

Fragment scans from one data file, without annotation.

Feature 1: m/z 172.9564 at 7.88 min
{"mass_to_charge": [158.964, 170.961, 172.956], "I": [1191, 580, 10000]}

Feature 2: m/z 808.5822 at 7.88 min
{"mass_to_charge": [121.101, 135.117, 146.982, 467.253, 603.535, 625.516, 749.509, 808.583], "I": [83, 74, 1190, 69, 170, 889, 1805, 10000]}

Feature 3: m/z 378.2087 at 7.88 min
{"mass_to_charge": [72.937, 333.151, 335.167, 337.182, 353.177, 355.193, 378.210], "I": [285, 748, 2114, 10000, 373, 9136, 1774]}

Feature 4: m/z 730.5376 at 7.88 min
{"mass_to_charge": [60.081, 86.096, 125.000, 184.073, 730.538], "I": [289, 1203, 569, 10000, 3396]}

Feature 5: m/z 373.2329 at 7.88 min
{"mass_to_charge": [90.977, 158.964, 215.984, 217.980, 226.952, 265.253, 266.256, 283.264, 284.267, 327.227, 328.231, 351.215, 351.251, 352.218, 352.254, 352.340, 353.257, 353.343, 373.233], "I": [8335, 961, 823, 439, 1826, 4224, 782, 7085, 1362, 3948, 859, 2952, 10000, 539, 2072, 7075, 237, 1724, 3269]}

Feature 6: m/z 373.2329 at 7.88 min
{"mass_to_charge": [217.082, 231.097, 245.113, 259.128, 327.228, 373.234], "I": [5444, 4775, 439, 411, 682, 10000]}

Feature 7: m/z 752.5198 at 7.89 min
{"mass_to_charge": [55.054, 67.054, 69.070, 71.073, 79.054, 81.070, 83.085, 86.096, 93.070, 95.085, 97.101, 107.085, 109.101, 121.101, 123.117, 135.117, 146.982, 439.222, 547.471, 569.454, 693.446, 752.520], "I": [177, 409, 574, 225, 131, 531, 377, 2297, 215, 457, 265, 162, 179, 335, 109, 245, 3823, 99, 500, 2520, 2729, 10000]}

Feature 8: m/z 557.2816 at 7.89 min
{"mass_to_charge": [147.081, 403.146, 421.156], "I": [9014, 8188, 10000]}

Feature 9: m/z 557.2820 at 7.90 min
{"mass_to_charge": [147.081, 283.052, 377.167, 403.146, 421.157], "I": [8408, 1338, 1863, 8130, 10000]}

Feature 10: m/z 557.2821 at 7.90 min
{"mass_to_charge": [421.157, 557.282], "I": [5112, 10000]}

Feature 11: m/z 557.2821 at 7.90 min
{"mass_to_charge": [147.081, 283.052, 377.167, 403.146, 421.157], "I": [9253, 1478, 2440, 9033, 10000]}

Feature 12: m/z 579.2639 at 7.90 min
{"mass_to_charge": [381.139, 399.149, 425.128, 443.138, 579.264], "I": [216, 10000, 333, 656, 5830]}

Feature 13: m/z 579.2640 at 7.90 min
{"mass_to_charge": [381.139, 399.149, 425.128, 443.139, 579.264], "I": [318, 10000, 493, 676, 5986]}

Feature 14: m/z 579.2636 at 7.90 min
{"mass_to_charge": [381.138, 399.148, 425.127, 443.138, 579.263], "I": [245, 10000, 351, 703, 5957]}

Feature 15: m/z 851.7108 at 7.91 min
{"mass_to_charge": [851.711], "I": [10000]}

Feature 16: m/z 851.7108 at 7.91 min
{"mass_to_charge": [67.054, 69.070, 79.054, 81.070, 83.086, 93.070, 95.086, 97.101, 107.086, 109.101, 111.117, 121.101, 123.117, 135.117, 146.982, 547.471, 569.454, 575.504, 597.486, 783.573, 851.711], "I": [224, 302, 78, 279, 225, 123, 261, 149, 86, 114, 54, 173, 51, 138, 51, 55, 198, 159, 509, 131, 10000]}

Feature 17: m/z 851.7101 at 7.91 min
{"mass_to_charge": [67.054, 69.070, 79.054, 81.070, 83.086, 93.070, 95.086, 97.101, 107.086, 109.101, 111.117, 121.101, 135.117, 547.471, 569.454, 575.505, 597.485, 783.575, 851.711], "I": [198, 289, 72, 285, 217, 112, 247, 134, 80, 110, 54, 157, 112, 56, 200, 141, 471, 55, 10000]}

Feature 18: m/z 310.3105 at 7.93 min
{"mass_to_charge": [57.070, 69.070, 83.086, 95.086, 97.101, 275.273, 293.284, 310.311], "I": [765, 1135, 1267, 764, 1097, 1445, 1909, 10000]}

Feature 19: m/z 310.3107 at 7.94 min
{"mass_to_charge": [310.311], "I": [10000]}

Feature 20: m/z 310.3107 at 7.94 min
{"mass_to_charge": [57.070, 69.070, 71.086, 81.070, 83.086, 95.086, 97.101, 109.101, 111.117, 114.092, 121.101, 135.117, 275.274, 293.284, 310.311], "I": [787, 1255, 600, 663, 1318, 772, 1196, 569, 545, 488, 463, 554, 1407, 1998, 10000]}

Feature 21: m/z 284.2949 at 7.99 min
{"mass_to_charge": [284.295], "I": [10000]}

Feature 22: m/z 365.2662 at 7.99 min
{"mass_to_charge": [305.245, 365.266], "I": [615, 10000]}

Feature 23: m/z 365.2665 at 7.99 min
{"mass_to_charge": [305.245, 365.267], "I": [555, 10000]}

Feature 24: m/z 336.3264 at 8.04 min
{"mass_to_charge": [336.326], "I": [10000]}

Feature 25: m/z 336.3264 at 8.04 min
{"mass_to_charge": [67.054, 69.070, 81.070, 83.086, 95.086, 97.101, 109.101, 123.117, 301.289, 319.300, 336.326], "I": [1088, 2040, 2222, 2028, 2539, 1689, 1801, 1086, 2495, 7930, 10000]}

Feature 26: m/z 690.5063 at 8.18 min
{"mass_to_charge": [57.070, 67.054, 69.070, 71.086, 81.070, 83.085, 85.101, 95.085, 97.101, 109.101, 121.101, 280.263, 549.487, 690.506], "I": [535, 385, 493, 478, 556, 417, 249, 594, 260, 299, 213, 217, 10000, 2260]}

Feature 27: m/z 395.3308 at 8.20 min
{"mass_to_charge": [57.070, 69.070, 83.086, 125.133, 311.237, 377.320, 395.330], "I": [1157, 5913, 1842, 1743, 1545, 1802, 10000]}

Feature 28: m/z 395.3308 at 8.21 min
{"mass_to_charge": [69.070, 83.086, 125.133, 311.237, 377.320, 395.331], "I": [5474, 1787, 1669, 1268, 1569, 10000]}

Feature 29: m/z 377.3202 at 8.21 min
{"mass_to_charge": [69.070, 157.101, 159.117, 377.321], "I": [1909, 1178, 823, 10000]}

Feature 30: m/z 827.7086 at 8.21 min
{"mass_to_charge": [413.266, 743.616, 744.619, 771.646, 772.650, 780.551, 782.567, 783.571, 810.597, 827.709], "I": [3469, 3923, 1969, 4153, 2241, 2585, 4500, 2056, 3047, 10000]}

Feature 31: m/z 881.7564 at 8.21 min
{"mass_to_charge": [881.757], "I": [10000]}

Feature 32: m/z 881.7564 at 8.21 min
{"mass_to_charge": [67.054, 69.070, 71.086, 81.070, 83.086, 95.086, 97.101, 109.101, 121.101, 597.484, 599.500, 625.516, 627.530, 881.757], "I": [170, 201, 134, 210, 162, 239, 108, 105, 95, 145, 210, 94, 136, 10000]}

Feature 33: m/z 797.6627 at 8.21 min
{"mass_to_charge": [797.663], "I": [10000]}

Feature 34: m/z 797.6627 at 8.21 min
{"mass_to_charge": [67.054, 69.070, 81.070, 95.086, 543.438, 797.663], "I": [145, 185, 206, 227, 349, 10000]}

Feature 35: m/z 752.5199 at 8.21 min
{"mass_to_charge": [413.266, 743.615, 752.520], "I": [623, 351, 10000]}

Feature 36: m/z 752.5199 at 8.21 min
{"mass_to_charge": [55.055, 67.054, 69.070, 71.073, 81.070, 83.086, 86.096, 93.070, 95.086, 97.101, 107.085, 109.101, 121.101, 135.117, 146.982, 547.471, 569.454, 693.446, 752.520], "I": [160, 339, 467, 196, 457, 331, 1936, 172, 393, 230, 122, 156, 257, 203, 3389, 483, 2576, 2720, 10000]}

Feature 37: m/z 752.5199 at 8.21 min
{"mass_to_charge": [86.096, 146.982, 547.472, 569.454, 693.447, 752.520], "I": [1543, 2651, 418, 2311, 2463, 10000]}

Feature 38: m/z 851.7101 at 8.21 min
{"mass_to_charge": [67.054, 69.070, 79.054, 81.070, 83.086, 93.070, 95.086, 97.101, 107.085, 109.101, 121.101, 135.117, 547.471, 569.454, 575.503, 597.485, 851.710], "I": [203, 290, 77, 284, 204, 115, 245, 140, 78, 108, 167, 129, 56, 187, 143, 522, 10000]}

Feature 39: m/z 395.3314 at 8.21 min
{"mass_to_charge": [69.070, 83.086, 125.133, 311.237, 377.321, 395.331], "I": [5562, 1758, 1674, 1316, 1759, 10000]}

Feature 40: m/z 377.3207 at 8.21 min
{"mass_to_charge": [69.070, 377.321], "I": [2854, 10000]}

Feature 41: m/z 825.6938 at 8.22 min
{"mass_to_charge": [752.520, 753.523, 754.526, 771.646, 772.650, 780.551, 781.554, 782.566, 783.570, 808.582, 809.586, 825.694], "I": [10000, 4424, 1182, 1792, 779, 955, 413, 1259, 580, 939, 490, 6353]}

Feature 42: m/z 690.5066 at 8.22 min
{"mass_to_charge": [57.070, 69.070, 71.086, 81.070, 83.086, 95.086, 549.488, 690.507], "I": [563, 439, 463, 536, 372, 591, 10000, 2225]}

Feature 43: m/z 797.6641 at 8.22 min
{"mass_to_charge": [69.070, 81.070, 83.086, 95.086, 543.439, 797.664], "I": [195, 194, 155, 219, 378, 10000]}

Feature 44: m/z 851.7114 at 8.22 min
{"mass_to_charge": [413.267, 743.617, 752.521, 771.646, 772.650, 780.552, 781.556, 782.568, 783.572, 808.584, 809.588, 810.598, 811.603, 825.695, 827.711, 828.715, 829.719, 851.712], "I": [288, 138, 1152, 367, 170, 249, 137, 555, 249, 352, 201, 247, 126, 461, 842, 499, 147, 10000]}

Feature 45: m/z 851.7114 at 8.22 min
{"mass_to_charge": [67.054, 69.070, 79.054, 81.070, 83.086, 93.070, 95.086, 97.101, 107.086, 109.101, 111.117, 121.101, 123.117, 135.117, 149.133, 547.472, 569.455, 575.504, 597.486, 851.711], "I": [319, 447, 102, 386, 299, 167, 365, 193, 112, 141, 65, 228, 65, 182, 61, 70, 211, 196, 621, 10000]}

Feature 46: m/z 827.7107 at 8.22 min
{"mass_to_charge": [69.070, 71.086, 81.070, 95.086, 571.471, 827.711], "I": [161, 249, 205, 221, 431, 10000]}

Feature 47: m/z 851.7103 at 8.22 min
{"mass_to_charge": [67.054, 69.070, 79.054, 81.070, 83.086, 93.070, 95.086, 97.101, 107.086, 109.101, 121.101, 135.117, 569.454, 575.504, 597.485, 851.710], "I": [206, 269, 66, 243, 195, 104, 221, 120, 73, 101, 147, 125, 170, 132, 454, 10000]}

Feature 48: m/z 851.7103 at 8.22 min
{"mass_to_charge": [67.054, 69.070, 81.070, 83.086, 93.070, 95.086, 97.101, 121.101, 135.117, 569.453, 575.503, 597.485, 851.710], "I": [192, 265, 238, 199, 103, 227, 128, 153, 118, 192, 133, 465, 10000]}

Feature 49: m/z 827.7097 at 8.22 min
{"mass_to_charge": [67.054, 69.070, 71.086, 81.070, 83.085, 85.101, 95.086, 109.101, 549.488, 571.469, 573.485, 827.710], "I": [138, 159, 211, 186, 149, 134, 226, 129, 162, 474, 146, 10000]}

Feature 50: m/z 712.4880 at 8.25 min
{"mass_to_charge": [80.948, 88.076, 101.071, 107.967, 110.020, 111.020, 112.018, 136.022, 139.988, 144.982, 146.980, 154.990, 171.149, 172.956, 182.985, 205.017, 213.983, 352.339, 525.318, 690.506, 691.510, 712.488], "I": [743, 896, 2090, 660, 10000, 2883, 1141, 1558, 1068, 2524, 1074, 1854, 850, 1202, 2067, 1337, 743, 1307, 718, 2345, 963, 1120]}

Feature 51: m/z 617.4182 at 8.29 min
{"mass_to_charge": [617.419], "I": [10000]}

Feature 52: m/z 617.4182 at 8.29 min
{"mass_to_charge": [617.419], "I": [10000]}

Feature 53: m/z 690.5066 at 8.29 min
{"mass_to_charge": [57.070, 67.054, 69.070, 71.086, 81.070, 83.086, 85.101, 95.086, 97.101, 109.101, 121.101, 280.263, 549.488, 690.507], "I": [601, 435, 506, 492, 599, 432, 311, 654, 287, 305, 208, 216, 10000, 2351]}

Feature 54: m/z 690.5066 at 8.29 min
{"mass_to_charge": [57.070, 67.054, 69.070, 71.086, 81.070, 83.086, 85.101, 95.085, 97.101, 109.101, 121.101, 135.117, 280.264, 549.488, 690.507], "I": [618, 434, 506, 499, 570, 490, 281, 631, 316, 280, 241, 208, 202, 10000, 2421]}

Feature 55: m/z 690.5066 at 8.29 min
{"mass_to_charge": [57.070, 69.070, 71.086, 81.070, 83.086, 95.086, 549.488, 690.507], "I": [515, 401, 478, 544, 423, 583, 10000, 2346]}

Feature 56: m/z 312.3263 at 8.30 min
{"mass_to_charge": [312.326], "I": [10000]}

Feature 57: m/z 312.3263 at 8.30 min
{"mass_to_charge": [88.076, 312.327], "I": [489, 10000]}

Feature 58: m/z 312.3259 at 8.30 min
{"mass_to_charge": [88.076, 312.326], "I": [489, 10000]}

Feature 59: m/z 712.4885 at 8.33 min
{"mass_to_charge": [57.070, 67.054, 69.070, 71.086, 81.070, 83.086, 95.086, 120.966, 164.008, 549.488, 571.470, 669.447, 712.489], "I": [315, 204, 262, 270, 289, 205, 369, 2380, 3730, 687, 1573, 1687, 10000]}

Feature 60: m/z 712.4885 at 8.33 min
{"mass_to_charge": [57.070, 71.086, 81.070, 95.085, 120.966, 164.008, 549.487, 571.469, 669.446, 712.489], "I": [359, 328, 376, 388, 2644, 4231, 716, 1707, 1573, 10000]}

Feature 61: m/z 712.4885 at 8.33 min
{"mass_to_charge": [120.966, 164.008, 549.488, 571.470, 669.447, 712.489], "I": [2549, 3904, 720, 1553, 1683, 10000]}

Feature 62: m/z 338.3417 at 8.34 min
{"mass_to_charge": [55.055, 57.070, 67.054, 69.070, 71.086, 81.070, 83.086, 85.101, 95.086, 97.065, 97.101, 100.076, 109.101, 111.081, 111.117, 114.091, 121.101, 128.107, 135.117, 149.133, 321.315, 338.342], "I": [287, 905, 314, 1274, 676, 737, 1340, 336, 737, 330, 1237, 416, 497, 332, 616, 460, 469, 330, 547, 429, 2184, 10000]}

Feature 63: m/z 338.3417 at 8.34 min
{"mass_to_charge": [88.076, 256.264, 338.342], "I": [314, 4285, 10000]}
